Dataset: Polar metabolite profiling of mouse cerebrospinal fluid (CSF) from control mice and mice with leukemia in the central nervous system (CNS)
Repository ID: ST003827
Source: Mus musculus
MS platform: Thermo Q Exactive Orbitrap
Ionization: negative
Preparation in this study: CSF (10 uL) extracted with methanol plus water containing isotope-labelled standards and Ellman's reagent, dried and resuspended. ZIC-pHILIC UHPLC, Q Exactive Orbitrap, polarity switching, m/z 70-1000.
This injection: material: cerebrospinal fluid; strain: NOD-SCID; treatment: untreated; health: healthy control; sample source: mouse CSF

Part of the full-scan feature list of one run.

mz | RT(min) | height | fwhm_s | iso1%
126.905 | 7.40 | 6.2e5 | 8 | -
534.078 | 7.40 | 6.0e5 | 8 | -
387.821 | 7.40 | 5.5e5 | 5 | -
455.069 | 7.40 | 4.7e5 | 10 | -
527.089 | 7.40 | 4.6e5 | 13 | -
212.057 | 7.40 | 4.6e5 | 13 | -
181.026 | 7.40 | 4.4e5 | 11 | -
467.069 | 7.40 | 4.2e5 | 10 | -
240.052 | 7.40 | 3.8e5 | 16 | -
213.052 | 7.40 | 3.8e5 | 6 | -
318.047 | 7.40 | 3.7e5 | 9 | -
180.088 | 7.43 | 2.0e6 | 14 | -
85.030 | 7.43 | 2.0e6 | 17 | -
231.015 | 7.43 | 8.0e5 | 8 | -
586.994 | 7.43 | 7.6e5 | 14 | -
473.038 | 7.43 | 5.9e5 | 10 | -
406.044 | 7.43 | 5.6e5 | 14 | 44
475.055 | 7.43 | 5.1e5 | 16 | -
261.026 | 7.43 | 4.9e5 | 11 | -
499.094 | 7.43 | 4.6e5 | 14 | -
491.086 | 7.43 | 4.4e5 | 13 | -
345.047 | 7.45 | 1.3e6 | 24 | -
104.035 | 7.45 | 6.3e5 | 29 | -
146.063 | 7.45 | 4.5e5 | 13 | -
369.047 | 7.45 | 4.5e5 | 20 | -
349.078 | 7.47 | 3.5e6 | 14 | 14
431.064 | 7.47 | 2.5e6 | 11 | 15
423.079 | 7.47 | 1.1e6 | 11 | 22
454.009 | 7.47 | 5.8e5 | 13 | 22
391.089 | 7.47 | 5.4e5 | 32 | -
461.075 | 7.48 | 3.8e6 | 10 | 18
213.041 | 7.48 | 3.1e6 | 13 | -
219.051 | 7.48 | 2.3e6 | 19 | -
291.036 | 7.48 | 2.3e6 | 14 | -
159.030 | 7.48 | 2.0e6 | 25 | -
453.089 | 7.48 | 1.2e6 | 11 | 10
503.049 | 7.48 | 1.1e6 | 10 | 22
460.079 | 7.48 | 1.1e6 | 8 | -
373.078 | 7.48 | 7.4e5 | 30 | -
393.068 | 7.48 | 7.2e5 | 20 | -
196.025 | 7.48 | 5.4e5 | 10 | -
605.118 | 7.48 | 5.1e5 | 10 | 17
70.030 | 7.48 | 4.6e5 | 8 | -
157.051 | 7.48 | 4.5e5 | 6 | -
137.025 | 7.48 | 4.5e5 | 37 | -
363.094 | 7.48 | 3.9e5 | 46 | -
294.994 | 7.48 | 3.9e5 | 14 | -
493.065 | 7.51 | 4.4e6 | 11 | 17
433.080 | 7.51 | 1.9e6 | 8 | 14
245.078 | 7.51 | 1.1e6 | 16 | -
375.058 | 7.51 | 9.4e5 | 17 | -
148.062 | 7.51 | 7.0e5 | 27 | -
299.041 | 7.51 | 6.3e5 | 25 | -
351.074 | 7.51 | 4.5e5 | 11 | -
432.084 | 7.51 | 4.2e5 | 8 | -
430.081 | 7.51 | 4.1e5 | 10 | -
407.084 | 7.51 | 4.0e5 | 15 | -
197.979 | 7.51 | 3.9e5 | 10 | -
439.074 | 7.51 | 3.9e5 | 13 | -
265.057 | 7.53 | 3.7e6 | 15 | -
465.070 | 7.53 | 1.2e6 | 11 | -
151.061 | 7.53 | 3.0e6 | 16 | -
141.019 | 7.53 | 1.6e6 | 37 | -
485.079 | 7.53 | 1.3e6 | 12 | 25
125.024 | 7.53 | 1.2e6 | 81 | -
492.068 | 7.53 | 1.1e6 | 12 | -
298.057 | 7.53 | 8.7e5 | 17 | -
201.052 | 7.53 | 7.1e5 | 25 | -
453.106 | 7.53 | 5.4e5 | 8 | -
476.086 | 7.53 | 5.1e5 | 13 | -
130.087 | 7.53 | 4.6e5 | 19 | -
521.096 | 7.53 | 4.5e5 | 10 | -
573.092 | 7.53 | 4.2e5 | 10 | -
201.088 | 7.53 | 4.1e5 | 10 | -
319.068 | 7.55 | 2.5e6 | 18 | 14
343.031 | 7.55 | 9.3e5 | 10 | -
287.058 | 7.55 | 7.2e5 | 16 | -
562.112 | 7.56 | 1.5e6 | 8 | -
343.068 | 7.56 | 1.2e6 | 22 | 6
286.920 | 7.56 | 1.2e6 | 57 | -
531.117 | 7.56 | 9.3e5 | 8 | 10
689.028 | 7.56 | 8.1e5 | 7 | 36
259.977 | 7.56 | 7.0e5 | 4 | -
426.938 | 7.56 | 6.7e5 | 18 | -
394.987 | 7.56 | 5.7e5 | 16 | -
148.994 | 7.56 | 5.0e5 | 24 | -
216.023 | 7.56 | 4.9e5 | 13 | -
266.060 | 7.56 | 4.2e5 | 13 | -
223.025 | 7.56 | 4.1e5 | 11 | -
180.067 | 7.59 | 4.1e6 | 13 | 10
181.992 | 7.59 | 4.1e6 | 37 | -
380.987 | 7.59 | 2.0e6 | 38 | 15
138.002 | 7.59 | 1.5e6 | 43 | -
458.903 | 7.59 | 1.3e6 | 13 | 25
155.035 | 7.59 | 1.1e6 | 30 | -
243.051 | 7.59 | 1.1e6 | 19 | -
203.037 | 7.59 | 9.8e5 | 35 | -
265.074 | 7.59 | 9.1e5 | 6 | -
261.073 | 7.59 | 7.2e5 | 8 | -
178.992 | 7.59 | 6.6e5 | 48 | -
234.079 | 7.59 | 5.4e5 | 8 | -
317.975 | 7.59 | 5.1e5 | 10 | -
237.125 | 7.59 | 4.0e5 | 24 | -
374.079 | 7.61 | 1.9e6 | 22 | -
406.068 | 7.61 | 4.9e6 | 23 | -
587.112 | 7.61 | 2.7e6 | 16 | 35
595.097 | 7.61 | 1.5e6 | 8 | 34
188.025 | 7.61 | 1.5e6 | 14 | -
153.019 | 7.61 | 9.4e5 | 29 | -
141.067 | 7.61 | 4.2e5 | 11 | -
295.885 | 7.61 | 4.0e5 | 22 | -
219.042 | 7.64 | 1.4e6 | 10 | -
185.057 | 7.64 | 1.4e6 | 25 | -
163.061 | 7.64 | 1.1e6 | 65 | -
288.918 | 7.64 | 6.8e5 | 24 | -
254.999 | 7.64 | 5.9e5 | 10 | -
168.013 | 7.64 | 5.4e5 | 35 | -
217.083 | 7.64 | 4.6e5 | 10 | -
127.004 | 7.67 | 2.0e6 | 6 | -
423.024 | 7.67 | 1.1e6 | 15 | 28
254.006 | 7.67 | 6.0e5 | 19 | -
122.025 | 7.67 | 5.4e5 | 38 | -
211.046 | 7.67 | 5.4e5 | 10 | -
98.967 | 7.67 | 5.2e5 | 16 | -
242.067 | 7.67 | 4.6e5 | 4 | -
104.999 | 7.67 | 4.1e5 | 8 | -
279.073 | 7.67 | 3.9e5 | 8 | -
214.036 | 7.69 | 2.2e6 | 18 | -
149.046 | 7.69 | 2.0e6 | 30 | -
136.040 | 7.69 | 9.7e5 | 73 | -
166.054 | 7.69 | 9.0e5 | 51 | -
218.947 | 7.69 | 5.4e5 | 8 | -
352.973 | 7.69 | 5.3e5 | 6 | -
219.015 | 7.69 | 4.7e5 | 6 | -
318.045 | 7.69 | 4.2e5 | 10 | -
341.019 | 7.71 | 3.8e6 | 18 | 13
234.992 | 7.72 | 1.6e6 | 14 | -
187.073 | 7.72 | 1.3e6 | 18 | -
100.988 | 7.72 | 4.5e5 | 8 | -
223.046 | 7.72 | 4.4e5 | 6 | -
105.038 | 7.72 | 4.3e5 | 11 | -
219.042 | 7.75 | 2.0e6 | 13 | -
292.067 | 7.75 | 8.1e5 | 13 | -
316.068 | 7.75 | 6.0e5 | 14 | -
218.067 | 7.75 | 4.5e5 | 25 | -
397.042 | 7.75 | 4.0e5 | 13 | -
578.931 | 7.75 | 3.9e5 | 16 | -
105.023 | 7.77 | 4.3e6 | 21 | 10
170.046 | 7.77 | 7.2e5 | 67 | -
151.996 | 7.77 | 6.0e5 | 6 | -
186.041 | 7.80 | 1.1e6 | 32 | -
219.017 | 7.80 | 9.2e5 | 10 | -
130.051 | 7.80 | 7.5e5 | 65 | -
392.065 | 7.80 | 5.3e5 | 10 | -
165.019 | 7.80 | 3.9e5 | 25 | -
193.055 | 7.80 | 3.9e5 | 6 | -
219.021 | 7.83 | 2.9e6 | 27 | -
104.990 | 7.83 | 1.5e6 | 14 | -
218.944 | 7.83 | 6.8e5 | 16 | -
222.040 | 7.83 | 5.8e5 | 5 | -
244.046 | 7.83 | 4.1e5 | 8 | -
184.062 | 7.83 | 4.1e5 | 6 | -
617.124 | 7.83 | 4.0e5 | 27 | -
251.041 | 7.83 | 3.8e5 | 10 | -
578.056 | 7.84 | 6.5e5 | 14 | -
219.118 | 7.85 | 6.8e5 | 22 | -
346.047 | 7.85 | 6.2e5 | 8 | -
100.988 | 7.85 | 5.9e5 | 11 | -
409.099 | 7.85 | 4.3e5 | 10 | -
306.064 | 7.88 | 3.1e6 | 20 | -
347.043 | 7.88 | 1.9e6 | 15 | -
131.016 | 7.88 | 1.3e6 | 32 | -
294.083 | 7.88 | 1.2e6 | 26 | -
229.036 | 7.88 | 1.2e6 | 25 | -
118.015 | 7.88 | 1.0e6 | 30 | -
350.073 | 7.88 | 9.7e5 | 16 | -
269.030 | 7.88 | 8.7e5 | 25 | -
408.096 | 7.88 | 7.8e5 | 15 | -
425.058 | 7.88 | 6.5e5 | 14 | -
345.064 | 7.88 | 5.2e5 | 25 | -
296.062 | 7.88 | 4.9e5 | 21 | -
527.089 | 7.88 | 4.8e5 | 14 | -
127.040 | 7.88 | 4.7e5 | 35 | -
369.047 | 7.88 | 4.7e5 | 5 | -
174.041 | 7.88 | 4.6e5 | 14 | -
307.037 | 7.88 | 4.3e5 | 17 | -
398.058 | 7.88 | 3.9e5 | 20 | -
275.022 | 7.90 | 4.0e6 | 24 | 11
304.036 | 7.90 | 3.7e6 | 24 | -
350.976 | 7.90 | 3.1e6 | 3 | -
274.038 | 7.90 | 2.4e6 | 24 | -
396.971 | 7.90 | 1.7e6 | 8 | -
138.986 | 7.90 | 1.6e6 | 6 | -
449.075 | 7.90 | 1.4e6 | 25 | -
297.009 | 7.90 | 1.3e6 | 20 | -
274.026 | 7.90 | 1.3e6 | 19 | -
229.987 | 7.90 | 1.1e6 | 4 | -
170.997 | 7.90 | 1.1e6 | 17 | -
394.992 | 7.90 | 9.9e5 | 3 | -
179.056 | 7.90 | 9.9e5 | 41 | -
